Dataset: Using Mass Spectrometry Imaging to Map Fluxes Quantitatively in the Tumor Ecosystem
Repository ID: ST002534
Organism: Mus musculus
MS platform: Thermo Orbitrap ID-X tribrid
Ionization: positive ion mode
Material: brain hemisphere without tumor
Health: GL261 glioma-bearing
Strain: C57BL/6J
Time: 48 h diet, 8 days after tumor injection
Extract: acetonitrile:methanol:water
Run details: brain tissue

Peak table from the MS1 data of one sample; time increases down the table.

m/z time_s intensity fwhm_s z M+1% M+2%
836.544 340 4.6e3 14 - - -
156.102 340 4.4e3 20 - - -
129.102 340 4.1e3 13 - - -
257.149 340 4.0e3 20 - - -
151.096 340 3.9e3 22 - - -
389.239 340 3.9e3 9 - - -
271.042 340 3.5e3 9 - - -
159.113 340 3.3e3 19 - - -
115.070 340 3.0e3 17 - - -
332.185 340 2.6e3 17 - - -
147.080 340 2.4e3 20 - - -
221.003 342 2.3e4 11 - - -
284.080 342 1.4e4 11 - - -
175.105 342 1.2e4 11 - - -
117.066 342 9.4e3 7 - - -
112.076 342 8.6e3 11 - - -
270.108 342 8.5e3 13 - - -
106.050 342 8.0e3 14 - - -
106.052 342 7.1e3 15 - - -
199.180 342 6.0e3 7 - - -
162.076 342 5.3e3 19 - - -
125.107 342 5.2e3 24 - - -
405.144 342 5.2e3 11 - - -
166.086 342 4.8e3 24 - - -
198.123 342 4.7e3 9 - - -
320.091 342 4.4e3 11 - - -
97.028 342 3.9e3 9 - - -
126.066 342 3.5e3 11 - - -
213.092 342 3.5e3 22 - - -
283.042 342 3.4e3 13 - - -
276.930 342 3.2e3 15 - - -
169.097 342 2.9e3 11 - - -
154.122 342 2.7e3 17 - - -
91.028 344 3.2e4 15 - - -
104.037 344 2.9e4 36 - - -
220.081 344 1.6e4 13 - - -
312.117 344 1.0e4 9 - - -
365.174 344 9.5e3 11 - - -
234.073 344 7.9e3 15 - - -
229.118 344 7.8e3 28 - - -
233.063 344 7.8e3 13 - - -
652.073 344 7.6e3 10 - - -
103.075 344 7.4e3 15 - - -
437.188 344 6.7e3 9 - - -
198.076 344 6.3e3 15 - - -
418.157 344 5.8e3 9 - - -
213.037 344 5.6e3 13 - - -
236.977 344 5.4e3 9 - - -
118.123 344 4.8e3 24 - - -
151.061 344 4.3e3 22 - - -
180.087 344 3.7e3 9 - - -
133.061 344 3.2e3 20 - - -
132.076 344 3.2e3 7 - - -
178.071 344 3.0e3 13 - - -
131.081 344 2.7e3 13 - - -
78.009 344 2.7e3 17 - - -
259.045 345 3.3e4 10 - - -
596.077 345 2.6e4 9 - - -
213.073 345 1.7e4 13 - - -
263.069 345 1.5e4 8 - - -
117.066 345 1.4e4 10 - - -
389.104 345 1.0e4 11 - - -
287.067 345 7.7e3 8 - - -
180.066 345 7.4e3 10 - - -
281.027 345 6.9e3 8 - - -
269.074 345 6.5e3 8 - - -
469.938 345 6.1e3 11 - - -
96.044 345 5.9e3 20 - - -
459.170 345 5.4e3 8 - - -
308.085 345 5.3e3 8 - - -
214.087 345 4.5e3 22 - - -
239.135 345 4.2e3 20 - - -
138.066 345 4.1e3 17 - - -
304.150 345 4.1e3 10 - - -
391.961 345 4.0e3 8 - - -
299.110 345 2.9e3 11 - - -
198.149 345 2.5e3 11 - - -
176.128 347 4.7e4 10 - - -
112.051 347 2.3e4 13 - - -
132.056 347 9.6e3 15 - - -
170.057 347 7.1e3 6 - - -
365.113 347 6.9e3 11 - - -
330.129 347 6.6e3 8 - - -
176.126 347 6.0e3 15 - - -
166.072 347 5.9e3 20 - - -
99.055 347 4.5e3 10 - - -
154.061 347 3.6e3 17 - - -
108.068 347 3.0e3 15 - - -
427.378 347 2.4e3 12 - - -
247.129 349 2.3e4 11 - - -
126.066 349 1.9e4 10 - - -
90.055 349 1.0e4 17 - - -
236.113 349 7.2e3 15 - - -
111.055 349 6.5e3 11 - - -
89.060 349 6.5e3 13 - - -
82.048 349 5.0e3 24 - - -
279.048 349 4.8e3 11 - - -
256.093 349 3.9e3 8 - - -
156.077 349 3.6e3 20 - - -
218.102 349 3.4e3 11 - - -
